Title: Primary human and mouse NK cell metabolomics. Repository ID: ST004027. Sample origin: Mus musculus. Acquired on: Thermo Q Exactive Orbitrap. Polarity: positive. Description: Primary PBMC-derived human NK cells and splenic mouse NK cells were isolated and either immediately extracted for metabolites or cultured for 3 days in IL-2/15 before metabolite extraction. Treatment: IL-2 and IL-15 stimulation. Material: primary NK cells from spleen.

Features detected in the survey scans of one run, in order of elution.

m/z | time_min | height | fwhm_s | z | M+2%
280.175 | 6.67 | 4.2e3 | 25 | - | -
121.101 | 6.67 | 3.6e3 | 71 | - | -
85.077 | 6.67 | 3.1e3 | 19 | - | -
163.112 | 6.67 | 2.4e3 | 18 | - | -
436.342 | 6.71 | 1.5e4 | 524 | - | -
212.081 | 6.71 | 1.3e4 | 101 | - | -
148.097 | 6.71 | 8.1e3 | 25 | - | -
273.133 | 6.71 | 7.3e3 | 53 | - | -
336.201 | 6.71 | 6.1e3 | 154 | - | -
165.021 | 6.71 | 4.7e3 | 78 | - | -
114.088 | 6.71 | 4.3e3 | 55 | - | -
244.133 | 6.71 | 3.8e3 | 21 | - | -
185.154 | 6.71 | 3.8e3 | 21 | - | -
136.105 | 6.71 | 3.0e3 | 30 | - | -
238.143 | 6.71 | 3.0e3 | 25 | - | -
96.064 | 6.71 | 2.7e3 | 37 | - | -
141.139 | 6.75 | 1.4e4 | 652 | - | -
100.087 | 6.75 | 4.4e3 | 35 | - | -
110.060 | 6.75 | 3.8e3 | 53 | - | -
316.175 | 6.75 | 3.6e3 | 39 | - | -
155.081 | 6.75 | 3.4e3 | 57 | - | -
346.222 | 6.75 | 3.1e3 | 25 | - | -
156.066 | 6.75 | 3.0e3 | 28 | - | -
160.133 | 6.79 | 1.6e4 | 21 | - | -
136.076 | 6.79 | 1.1e4 | 21 | - | -
165.055 | 6.79 | 8.5e3 | 19 | - | -
153.102 | 6.79 | 4.2e3 | 90 | - | -
134.081 | 6.79 | 3.7e3 | 53 | - | -
165.068 | 6.79 | 3.2e3 | 28 | - | -
183.113 | 6.79 | 2.5e3 | 16 | - | -
212.164 | 6.83 | 6.7e3 | 49 | - | -
209.165 | 6.83 | 3.6e3 | 9 | - | -
240.123 | 6.83 | 3.2e3 | 21 | - | -
101.108 | 6.83 | 2.7e3 | 14 | - | -
139.988 | 6.83 | 2.7e3 | 18 | - | -
232.137 | 6.86 | 3.4e3 | 14 | - | -
89.071 | 6.90 | 5.6e3 | 518 | - | -
131.118 | 6.90 | 4.7e3 | 117 | - | -
145.170 | 6.90 | 3.7e3 | 18 | - | -
227.091 | 6.90 | 3.5e3 | 30 | - | -
159.076 | 6.90 | 2.9e3 | 18 | - | -
175.108 | 6.94 | 4.0e3 | 14 | - | -
212.060 | 6.94 | 3.6e3 | 16 | - | -
144.102 | 6.98 | 4.9e3 | 57 | - | -
80.050 | 6.98 | 4.1e3 | 50 | - | -
153.066 | 6.98 | 2.9e3 | 21 | - | -
211.200 | 6.98 | 2.7e3 | 30 | - | -
213.131 | 6.98 | 2.5e3 | 25 | - | -
150.027 | 7.02 | 4.7e3 | 49 | - | -
170.089 | 7.02 | 3.6e3 | 18 | - | -
208.134 | 7.02 | 3.3e3 | 76 | - | -
271.154 | 7.02 | 2.9e3 | 25 | - | -
156.077 | 7.05 | 1.6e4 | 30 | - | -
166.053 | 7.05 | 6.7e3 | 16 | - | -
203.053 | 7.05 | 4.8e3 | 16 | - | -
157.086 | 7.05 | 3.9e3 | 71 | - | -
162.076 | 7.05 | 3.8e3 | 110 | - | -
131.107 | 7.05 | 3.3e3 | 11 | - | -
192.123 | 7.05 | 2.7e3 | 11 | - | -
177.055 | 7.05 | 2.6e3 | 27 | - | -
125.060 | 7.09 | 3.6e3 | 85 | - | -
227.175 | 7.09 | 3.5e3 | 69 | - | -
144.077 | 7.09 | 2.8e3 | 28 | - | -
312.158 | 7.09 | 2.4e3 | 21 | - | -
159.157 | 7.13 | 4.5e3 | 87 | - | -
190.144 | 7.13 | 3.9e3 | 73 | - | -
79.030 | 7.17 | 2.9e3 | 32 | - | -
135.080 | 7.17 | 2.7e3 | 18 | - | -
370.232 | 7.17 | 2.7e3 | 18 | - | -
252.144 | 7.21 | 6.0e3 | 46 | - | -
244.133 | 7.21 | 3.9e3 | 48 | - | -
212.075 | 7.21 | 3.7e3 | 32 | - | -
189.149 | 7.21 | 3.3e3 | 44 | - | -
258.206 | 7.21 | 3.2e3 | 18 | - | -
344.227 | 7.21 | 2.9e3 | 18 | - | -
131.082 | 7.21 | 2.8e3 | 25 | - | -
150.112 | 7.25 | 4.1e3 | 21 | - | -
116.144 | 7.25 | 3.9e3 | 163 | - | -
91.095 | 7.25 | 3.4e3 | 25 | - | -
225.112 | 7.25 | 3.3e3 | 39 | - | -
185.092 | 7.25 | 3.2e3 | 85 | - | -
231.123 | 7.25 | 2.9e3 | 18 | - | -
167.118 | 7.25 | 2.4e3 | 14 | - | -
85.077 | 7.28 | 3.8e3 | 43 | - | -
86.097 | 7.28 | 3.1e3 | 76 | - | -
322.185 | 7.28 | 2.7e3 | 18 | - | -
288.253 | 7.28 | 2.4e3 | 16 | - | -
101.108 | 7.28 | 2.3e3 | 21 | - | -
205.068 | 7.32 | 7.7e3 | 16 | - | -
188.092 | 7.32 | 4.8e3 | 37 | - | -
195.102 | 7.32 | 4.3e3 | 119 | - | -
240.159 | 7.32 | 3.2e3 | 53 | - | -
264.180 | 7.32 | 3.1e3 | 16 | - | -
261.133 | 7.32 | 2.4e3 | 16 | - | -
255.195 | 7.36 | 4.3e3 | 96 | - | -
364.232 | 7.36 | 2.9e3 | 35 | - | -
220.154 | 7.36 | 2.8e3 | 14 | - | -
103.123 | 7.36 | 2.7e3 | 35 | - | -
255.133 | 7.36 | 2.6e3 | 34 | - | -
304.211 | 7.36 | 2.3e3 | 16 | - | -
170.089 | 7.40 | 3.7e3 | 27 | - | -
334.185 | 7.40 | 2.7e3 | 37 | - | -
149.128 | 7.44 | 1.1e4 | 43 | - | -
73.065 | 7.44 | 4.0e3 | 108 | - | -
210.149 | 7.44 | 3.6e3 | 53 | - | -
221.154 | 7.44 | 2.2e3 | 18 | - | -
212.112 | 7.48 | 6.7e3 | 64 | - | -
288.144 | 7.48 | 3.7e3 | 71 | - | -
213.185 | 7.48 | 3.6e3 | 62 | - | -
179.118 | 7.48 | 3.1e3 | 32 | - | -
253.143 | 7.48 | 3.1e3 | 28 | - | -
150.113 | 7.51 | 4.1e3 | 27 | - | -
194.102 | 7.51 | 3.9e3 | 41 | - | -
300.180 | 7.51 | 3.2e3 | 14 | - | -
269.247 | 7.51 | 3.1e3 | 37 | - | -
276.144 | 7.51 | 2.6e3 | 23 | - | -
209.154 | 7.56 | 5.1e3 | 64 | - | -
145.170 | 7.56 | 4.6e3 | 32 | - | -
97.992 | 7.56 | 4.4e3 | 39 | - | -
89.060 | 7.56 | 3.8e3 | 60 | - | -
225.185 | 7.56 | 3.3e3 | 41 | - | -
183.113 | 7.56 | 3.1e3 | 23 | - | -
184.097 | 7.56 | 2.7e3 | 18 | - | -
212.114 | 7.59 | 3.7e3 | 16 | - | -
225.148 | 7.59 | 2.9e3 | 32 | - | -
116.082 | 7.59 | 2.8e3 | 25 | - | -
280.175 | 7.59 | 2.6e3 | 34 | - | -
186.196 | 7.63 | 7.9e3 | 438 | - | -
258.156 | 7.63 | 6.2e3 | 39 | - | -
254.138 | 7.63 | 3.8e3 | 71 | - | -
247.118 | 7.63 | 3.2e3 | 32 | - | -
177.055 | 7.67 | 5.1e3 | 48 | - | -
452.321 | 7.67 | 4.3e3 | 138 | - | -
172.170 | 7.67 | 3.1e3 | 32 | - | -
205.017 | 7.67 | 3.1e3 | 30 | - | -
238.144 | 7.67 | 2.6e3 | 16 | - | -
97.061 | 7.70 | 2.0e4 | 151 | - | -
139.018 | 7.70 | 1.9e4 | 131 | - | -
469.198 | 7.70 | 1.2e4 | 18 | - | -
126.103 | 7.70 | 1.0e4 | 289 | - | -
258.091 | 7.70 | 1.0e4 | 11 | - | -
258.132 | 7.70 | 7.2e3 | 18 | - | -
185.154 | 7.70 | 4.5e3 | 50 | - | -
300.201 | 7.70 | 4.0e3 | 80 | - | -
212.149 | 7.70 | 3.9e3 | 57 | - | -
197.128 | 7.70 | 3.8e3 | 76 | - | -
113.060 | 7.70 | 3.2e3 | 66 | - | -
187.133 | 7.70 | 3.0e3 | 27 | - | -
213.094 | 7.74 | 1.9e4 | 122 | - | -
111.092 | 7.74 | 1.7e4 | 468 | - | -
259.107 | 7.74 | 1.7e4 | 13 | - | -
361.087 | 7.74 | 9.6e3 | 16 | - | -
491.179 | 7.74 | 5.7e3 | 13 | - | -
684.201 | 7.74 | 5.3e3 | 84 | 1 | -
181.134 | 7.74 | 5.1e3 | 161 | - | -
222.149 | 7.74 | 5.1e3 | 202 | - | -
308.170 | 7.74 | 5.0e3 | 41 | - | -
114.088 | 7.74 | 4.9e3 | 23 | - | -
110.072 | 7.74 | 4.6e3 | 30 | - | -
209.129 | 7.74 | 4.2e3 | 41 | - | -
212.118 | 7.74 | 2.9e3 | 18 | - | -
296.066 | 7.78 | 1.6e4 | 18 | - | -
283.110 | 7.78 | 6.5e3 | 16 | - | -
125.000 | 7.78 | 5.8e3 | 16 | - | -
176.092 | 7.78 | 4.8e3 | 57 | - | -
131.107 | 7.78 | 4.1e3 | 46 | - | -
127.075 | 7.78 | 4.1e3 | 92 | - | -
316.175 | 7.78 | 3.5e3 | 48 | - | -
261.133 | 7.78 | 3.3e3 | 32 | - | -
235.137 | 7.78 | 3.3e3 | 18 | - | -
229.107 | 7.82 | 5.4e3 | 117 | - | -
208.133 | 7.82 | 4.1e3 | 21 | - | -
142.097 | 7.82 | 4.0e3 | 32 | - | -
284.149 | 7.82 | 3.5e3 | 73 | - | -
290.268 | 7.82 | 3.4e3 | 16 | - | -
135.117 | 7.82 | 3.2e3 | 34 | - | -
613.245 | 7.82 | 2.9e3 | 23 | - | -
193.143 | 7.82 | 2.5e3 | 22 | - | -
343.153 | 7.85 | 1.7e4 | 18 | - | -
133.074 | 7.85 | 1.4e4 | 11 | - | -
132.082 | 7.85 | 8.3e3 | 14 | - | -
152.047 | 7.85 | 3.8e3 | 185 | - | -
255.232 | 7.85 | 3.5e3 | 19 | - | -
170.081 | 7.85 | 3.3e3 | 69 | - | -
86.061 | 7.89 | 1.8e4 | 19 | - | -
131.082 | 7.89 | 6.2e3 | 48 | - | -
331.174 | 7.89 | 3.3e3 | 32 | - | -
135.080 | 7.89 | 2.7e3 | 23 | - | -
217.129 | 7.93 | 1.6e4 | 21 | - | -
203.053 | 7.93 | 9.2e3 | 23 | - | -
132.071 | 7.93 | 6.8e3 | 16 | - | -
196.097 | 7.93 | 6.4e3 | 41 | - | -
198.097 | 7.93 | 5.9e3 | 25 | - | -
136.105 | 7.93 | 2.6e3 | 12 | - | -
333.086 | 8.01 | 1.5e4 | 30 | - | -
275.090 | 8.01 | 3.3e3 | 16 | - | -
253.143 | 8.01 | 3.2e3 | 28 | - | -
170.058 | 8.09 | 1.3e4 | 18 | - | -
80.050 | 8.09 | 3.9e3 | 333 | - | -
178.986 | 8.13 | 2.7e3 | 21 | - | -
185.032 | 8.16 | 8.2e3 | 21 | - | -
615.260 | 8.16 | 4.9e3 | 25 | - | -
225.053 | 8.16 | 4.5e3 | 16 | - | -
280.175 | 8.16 | 2.5e3 | 16 | - | -
148.073 | 8.20 | 1.9e4 | 16 | - | -
146.092 | 8.20 | 1.7e4 | 18 | - | -
358.164 | 8.20 | 1.3e4 | 16 | - | -
163.978 | 8.20 | 8.6e3 | 20 | - | -
338.341 | 8.20 | 4.4e3 | 18 | - | -
538.162 | 8.20 | 4.4e3 | 46 | - | -
274.201 | 8.20 | 4.0e3 | 21 | - | -
429.278 | 8.20 | 3.7e3 | 25 | - | -
213.215 | 8.20 | 3.3e3 | 101 | - | -
128.107 | 8.20 | 3.1e3 | 37 | - | -
134.096 | 8.20 | 3.1e3 | 43 | - | -
147.072 | 8.24 | 1.6e4 | 14 | - | -
191.066 | 8.24 | 1.0e4 | 16 | - | -
130.045 | 8.24 | 6.4e3 | 12 | - | -
398.033 | 8.24 | 5.0e3 | 16 | - | -
484.105 | 8.24 | 4.6e3 | 20 | - | -
85.077 | 8.24 | 4.4e3 | 53 | - | -
123.117 | 8.24 | 3.9e3 | 32 | - | -
165.021 | 8.24 | 3.7e3 | 119 | - | -
189.030 | 8.24 | 3.4e3 | 16 | - | -
168.113 | 8.24 | 3.2e3 | 50 | - | -
225.196 | 8.24 | 3.0e3 | 25 | - | -
167.082 | 8.24 | 2.6e3 | 23 | - | -
448.211 | 8.24 | 2.6e3 | 20 | - | -
230.044 | 8.28 | 7.5e3 | 23 | - | -
376.050 | 8.28 | 6.2e3 | 11 | - | -
337.109 | 8.28 | 6.1e3 | 18 | - | -
223.133 | 8.28 | 4.4e3 | 109 | - | -
131.047 | 8.28 | 4.4e3 | 12 | - | -
328.202 | 8.28 | 3.6e3 | 29 | - | -
150.113 | 8.28 | 3.6e3 | 32 | - | -
197.128 | 8.28 | 3.6e3 | 124 | - | -
123.092 | 8.28 | 3.6e3 | 206 | - | -
462.124 | 8.28 | 3.4e3 | 13 | - | -
140.082 | 8.28 | 3.3e3 | 39 | - | -
225.148 | 8.28 | 3.3e3 | 102 | - | -
195.088 | 8.28 | 3.3e3 | 290 | - | -
124.044 | 8.28 | 3.1e3 | 23 | - | -
153.127 | 8.28 | 2.8e3 | 39 | - | -
147.087 | 8.28 | 2.6e3 | 14 | - | -
178.071 | 8.32 | 1.1e4 | 23 | - | -
127.022 | 8.32 | 9.3e3 | 13 | - | -
105.066 | 8.32 | 9.1e3 | 690 | - | -
253.032 | 8.32 | 5.9e3 | 12 | - | -
248.149 | 8.32 | 3.2e3 | 30 | - | -
212.149 | 8.32 | 3.0e3 | 11 | - | -
163.075 | 8.32 | 3.0e3 | 23 | - | -
331.174 | 8.32 | 2.7e3 | 48 | - | -
283.165 | 8.32 | 2.3e3 | 25 | - | -
136.112 | 8.35 | 1.6e4 | 942 | - | -
126.017 | 8.35 | 8.8e3 | 13 | - | -
559.157 | 8.35 | 3.5e3 | 13 | - | -
286.165 | 8.35 | 3.5e3 | 11 | - | -
149.060 | 8.35 | 3.5e3 | 16 | - | -
177.127 | 8.35 | 3.2e3 | 23 | - | -
664.116 | 8.39 | 1.5e4 | 20 | 1 | -
155.118 | 8.39 | 4.6e3 | 160 | - | -
119.118 | 8.39 | 3.8e3 | 52 | - | -
109.076 | 8.39 | 3.6e3 | 25 | - | -
211.144 | 8.39 | 2.6e3 | 23 | - | -
228.196 | 8.39 | 2.6e3 | 18 | - | -
87.056 | 8.42 | 1.1e4 | 50 | - | -
169.986 | 8.42 | 8.1e3 | 29 | - | -
136.062 | 8.42 | 5.3e3 | 16 | - | -
344.148 | 8.42 | 4.5e3 | 9 | - | -
171.017 | 8.42 | 3.8e3 | 13 | - | -
214.126 | 8.42 | 3.5e3 | 27 | - | -
163.087 | 8.42 | 3.1e3 | 11 | - | -
155.043 | 8.46 | 1.7e4 | 16 | - | -
301.143 | 8.46 | 8.9e3 | 20 | - | -
87.045 | 8.46 | 3.9e3 | 11 | - | -
185.960 | 8.46 | 3.5e3 | 9 | - | -
384.220 | 8.50 | 3.6e3 | 100 | - | -
315.158 | 8.50 | 2.8e3 | 28 | - | -
127.076 | 8.50 | 2.7e3 | 30 | - | -
353.207 | 8.50 | 2.6e3 | 14 | - | -
302.196 | 8.54 | 2.4e3 | 11 | - | -
76.040 | 8.58 | 2.0e4 | 9 | - | -
167.082 | 8.58 | 2.7e3 | 58 | - | -
346.221 | 8.58 | 2.4e3 | 25 | - | -
427.150 | 8.62 | 3.9e3 | 12 | - | -
239.149 | 8.62 | 2.7e3 | 11 | - | -
198.053 | 8.65 | 5.8e3 | 14 | - | -
445.164 | 8.65 | 4.4e3 | 54 | - | -
88.040 | 8.65 | 3.6e3 | 30 | - | -
260.053 | 8.65 | 3.0e3 | 16 | - | -
150.014 | 8.65 | 2.5e3 | 12 | - | -
238.045 | 8.69 | 1.2e4 | 16 | - | -
170.129 | 8.69 | 6.5e3 | 26 | - | -
123.117 | 8.69 | 3.2e3 | 19 | - | -
209.165 | 8.69 | 3.0e3 | 96 | - | -
330.073 | 8.74 | 1.8e4 | 16 | - | -
519.178 | 8.74 | 5.0e3 | 14 | - | -
346.046 | 8.74 | 4.8e3 | 12 | - | -
399.144 | 8.74 | 4.0e3 | 17 | - | -
245.138 | 8.74 | 2.8e3 | 41 | - | -
209.117 | 8.74 | 2.7e3 | 19 | - | -
124.044 | 8.74 | 2.5e3 | 19 | - | -
145.097 | 8.74 | 2.4e3 | 23 | - | -
334.185 | 8.74 | 2.2e3 | 19 | - | -
190.144 | 8.77 | 4.0e3 | 67 | - | -
252.048 | 8.77 | 2.9e3 | 32 | - | -
342.217 | 8.77 | 2.5e3 | 25 | - | -
212.087 | 8.81 | 1.8e4 | 45 | - | -
159.076 | 8.81 | 7.3e3 | 18 | - | -
236.073 | 8.81 | 4.3e3 | 187 | - | -
179.048 | 8.81 | 3.4e3 | 10 | - | -
270.148 | 8.81 | 2.9e3 | 25 | - | -
155.081 | 8.81 | 2.8e3 | 50 | - | -
176.103 | 8.85 | 1.4e4 | 18 | - | -
184.064 | 8.85 | 9.0e3 | 14 | - | -
184.067 | 8.85 | 8.2e3 | 11 | - | -
437.345 | 8.85 | 4.5e3 | 139 | - | -
162.076 | 8.85 | 3.6e3 | 69 | - | -
254.138 | 8.85 | 3.3e3 | 30 | - | -
236.164 | 8.85 | 2.9e3 | 82 | - | -
227.175 | 8.85 | 2.6e3 | 28 | - | -
395.161 | 8.89 | 1.2e4 | 13 | - | -
185.070 | 8.89 | 7.4e3 | 16 | - | -
212.081 | 8.89 | 7.0e3 | 11 | - | -
222.029 | 8.89 | 6.6e3 | 18 | - | -
284.032 | 8.89 | 5.5e3 | 20 | - | -
125.000 | 8.89 | 5.3e3 | 13 | - | -
367.139 | 8.89 | 5.1e3 | 11 | - | -
146.118 | 8.89 | 4.8e3 | 137 | - | -
177.055 | 8.89 | 3.6e3 | 97 | - | -
134.081 | 8.89 | 3.2e3 | 42 | - | -
578.273 | 8.89 | 3.1e3 | 72 | - | -
116.082 | 8.89 | 3.1e3 | 309 | - | -
344.227 | 8.89 | 2.9e3 | 36 | - | -
150.121 | 8.89 | 2.6e3 | 13 | - | -
417.142 | 8.89 | 2.4e3 | 16 | - | -
156.042 | 8.93 | 1.1e4 | 18 | - | -
171.076 | 8.93 | 7.8e3 | 18 | - | -
149.058 | 8.93 | 5.3e3 | 23 | - | -
381.129 | 8.93 | 3.9e3 | 13 | - | -
212.149 | 8.93 | 3.4e3 | 30 | - | -
225.123 | 8.93 | 3.2e3 | 37 | - | -
284.196 | 8.93 | 2.9e3 | 85 | - | -
215.102 | 8.93 | 2.8e3 | 37 | - | -
209.154 | 8.93 | 2.7e3 | 23 | - | -
280.175 | 8.93 | 2.4e3 | 14 | - | -
110.072 | 8.93 | 2.4e3 | 13 | - | -
359.148 | 8.96 | 1.4e4 | 16 | 1 | -
170.042 | 8.96 | 1.2e4 | 16 | - | -
148.054 | 8.96 | 8.3e3 | 13 | - | -
300.201 | 8.96 | 3.8e3 | 297 | - | -
208.133 | 8.96 | 3.2e3 | 68 | - | -
185.165 | 8.96 | 3.1e3 | 27 | - | -
326.196 | 8.96 | 2.9e3 | 157 | - | -
192.024 | 9.00 | 9.5e3 | 16 | - | -
212.081 | 9.00 | 6.8e3 | 66 | - | -
252.083 | 9.00 | 3.7e3 | 13 | - | -
134.096 | 9.00 | 3.4e3 | 93 | - | -
211.144 | 9.00 | 3.4e3 | 189 | - | -
136.076 | 9.00 | 3.2e3 | 112 | - | -
328.202 | 9.00 | 3.2e3 | 23 | - | -
267.159 | 9.00 | 3.2e3 | 18 | - | -
243.159 | 9.00 | 3.0e3 | 37 | - | -
140.082 | 9.00 | 3.0e3 | 42 | - | -
184.097 | 9.00 | 3.0e3 | 44 | - | -
163.112 | 9.00 | 2.8e3 | 16 | - | -
255.195 | 9.00 | 2.3e3 | 45 | - | -
346.222 | 9.03 | 3.2e3 | 35 | - | -
147.113 | 9.03 | 2.2e3 | 16 | - | -
150.128 | 9.03 | 2.1e3 | 14 | - | -
388.342 | 9.07 | 3.0e3 | 14 | - | -
284.149 | 9.07 | 2.5e3 | 27 | - | -
229.154 | 9.11 | 2.6e3 | 96 | - | -
193.983 | 9.15 | 4.4e3 | 14 | - | -
150.076 | 9.15 | 3.4e3 | 53 | - | -
119.040 | 9.15 | 2.2e3 | 17 | - | -
185.092 | 9.15 | 2.1e3 | 16 | - | -
88.040 | 9.19 | 1.1e4 | 17 | - | -
178.009 | 9.19 | 1.0e4 | 17 | - | -
116.034 | 9.19 | 8.9e3 | 14 | - | -
156.027 | 9.19 | 4.3e3 | 12 | - | -
345.132 | 9.19 | 4.2e3 | 12 | - | -
239.149 | 9.19 | 3.7e3 | 209 | - | -
131.118 | 9.19 | 3.1e3 | 208 | - | -
196.097 | 9.19 | 3.0e3 | 82 | - | -
142.098 | 9.19 | 2.6e3 | 43 | - | -
110.060 | 9.19 | 2.0e3 | 17 | - | -
149.133 | 9.19 | 1.9e3 | 22 | - | -
158.096 | 9.23 | 3.0e3 | 40 | - | -
181.097 | 9.23 | 2.7e3 | 33 | - | -
120.066 | 9.23 | 2.7e3 | 45 | - | -
153.066 | 9.23 | 2.3e3 | 14 | - | -
238.067 | 9.23 | 2.2e3 | 12 | - | -
135.080 | 9.27 | 2.5e3 | 40 | - | -
161.128 | 9.27 | 2.5e3 | 17 | - | -
245.113 | 9.31 | 3.3e3 | 40 | - | -
615.260 | 9.31 | 3.0e3 | 103 | - | -
151.148 | 9.35 | 2.9e3 | 100 | - | -
225.185 | 9.35 | 2.2e3 | 17 | - | -
190.090 | 9.35 | 2.2e3 | 21 | - | -
